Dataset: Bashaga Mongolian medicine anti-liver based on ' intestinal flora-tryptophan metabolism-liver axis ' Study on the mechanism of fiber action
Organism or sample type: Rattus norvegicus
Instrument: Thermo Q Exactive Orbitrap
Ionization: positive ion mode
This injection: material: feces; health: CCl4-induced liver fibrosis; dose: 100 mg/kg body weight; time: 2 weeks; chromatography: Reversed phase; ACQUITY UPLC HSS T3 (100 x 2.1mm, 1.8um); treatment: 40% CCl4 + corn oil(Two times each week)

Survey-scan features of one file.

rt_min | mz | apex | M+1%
6.88 | 529.3508 | 4.6e5 | -
6.88 | 128.1435 | 4.1e5 | -
6.88 | 343.2628 | 3.9e5 | -
6.88 | 586.3355 | 3.8e5 | -
6.88 | 346.3101 | 3.6e5 | -
6.88 | 409.2950 | 3.5e5 | -
6.88 | 612.3217 | 3.4e5 | -
6.88 | 338.3414 | 3.1e5 | -
6.88 | 327.2317 | 3.1e5 | -
6.88 | 493.3139 | 2.8e5 | -
6.88 | 661.4311 | 2.7e5 | -
6.88 | 514.3579 | 2.7e5 | -
6.88 | 516.3737 | 2.6e5 | -
6.88 | 631.3583 | 2.5e5 | -
6.88 | 563.3555 | 2.3e5 | -
6.88 | 433.2945 | 2.1e5 | -
6.88 | 296.2299 | 2.0e5 | -
6.92 | 326.3778 | 2.2e6 | -
6.92 | 249.1847 | 1.1e6 | -
6.92 | 311.6979 | 7.6e5 | 34
6.92 | 516.4409 | 6.7e5 | -
6.92 | 469.2925 | 6.2e5 | -
6.92 | 353.2472 | 6.1e5 | 30
6.92 | 468.2591 | 3.8e5 | -
6.92 | 205.0859 | 3.2e5 | -
6.92 | 367.3355 | 2.9e5 | -
6.92 | 220.1542 | 2.2e5 | -
6.95 | 411.2891 | 7.3e5 | -
6.95 | 165.9829 | 5.5e5 | -
6.95 | 320.6845 | 2.9e5 | -
6.95 | 150.0267 | 2.4e5 | -
6.95 | 430.3028 | 1.8e5 | -
6.99 | 478.2927 | 1.8e6 | -
6.99 | 419.3514 | 3.2e5 | -
6.99 | 112.5198 | 3.0e5 | -
6.99 | 337.2733 | 2.4e5 | -
6.99 | 207.0174 | 2.2e5 | -
6.99 | 446.3345 | 1.8e5 | -
6.99 | 457.2943 | 1.8e5 | -
7.02 | 300.3258 | 2.1e6 | 16
